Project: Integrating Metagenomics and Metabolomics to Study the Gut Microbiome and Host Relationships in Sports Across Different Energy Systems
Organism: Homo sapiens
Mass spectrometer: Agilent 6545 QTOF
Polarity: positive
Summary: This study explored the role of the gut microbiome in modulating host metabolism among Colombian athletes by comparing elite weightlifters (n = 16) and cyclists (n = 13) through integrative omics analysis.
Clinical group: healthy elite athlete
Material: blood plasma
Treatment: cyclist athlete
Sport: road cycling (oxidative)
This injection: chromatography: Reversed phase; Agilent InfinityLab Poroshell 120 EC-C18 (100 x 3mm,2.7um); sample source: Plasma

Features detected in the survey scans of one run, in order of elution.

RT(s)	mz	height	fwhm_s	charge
1166	216.872	1.3e3	22	-
1167	88.942	3.8e3	60	-
1167	112.956	2.8e3	47	-
1167	196.883	2.8e3	23	-
1167	197.890	2.1e3	23	-
1167	361.794	2.0e3	51	-
1167	159.854	1.6e3	14	-
1167	230.890	1.4e3	57	-
1167	83.951	1.2e3	24	-
1167	190.899	1.2e3	47	-
1168	172.862	7.7e3	42	-
1168	130.966	4.3e3	53	-
1168	162.877	4.2e3	59	1
1168	107.950	3.1e3	34	-
1168	480.766	2.1e3	36	-
1168	207.875	1.5e3	6	-
1168	247.865	1.4e3	13	-
1169	88.952	7.7e3	60	-
1169	71.949	4.0e3	72	-
1169	101.941	2.2e3	9	-
1169	114.935	1.6e3	10	-
1169	191.874	1.2e3	26	-
1170	218.867	6.9e3	29	1
1170	115.943	3.9e3	28	-
1170	73.962	3.7e3	73	-
1170	105.954	2.9e3	72	-
1170	90.903	2.0e3	8	-
1170	55.949	1.7e3	56	-
1171	179.880	7.1e3	32	-
1171	73.954	4.1e3	79	-
1171	79.942	3.0e3	22	-
1171	143.859	1.7e3	63	-
1171	296.807	1.6e3	18	-
1172	509.719	5.3e3	19	-
1172	235.870	4.7e3	54	-
1172	178.872	4.3e3	57	-
1172	206.916	3.9e3	22	-
1172	105.945	3.0e3	28	-
1172	87.944	2.6e3	31	-
1172	74.953	2.6e3	53	-
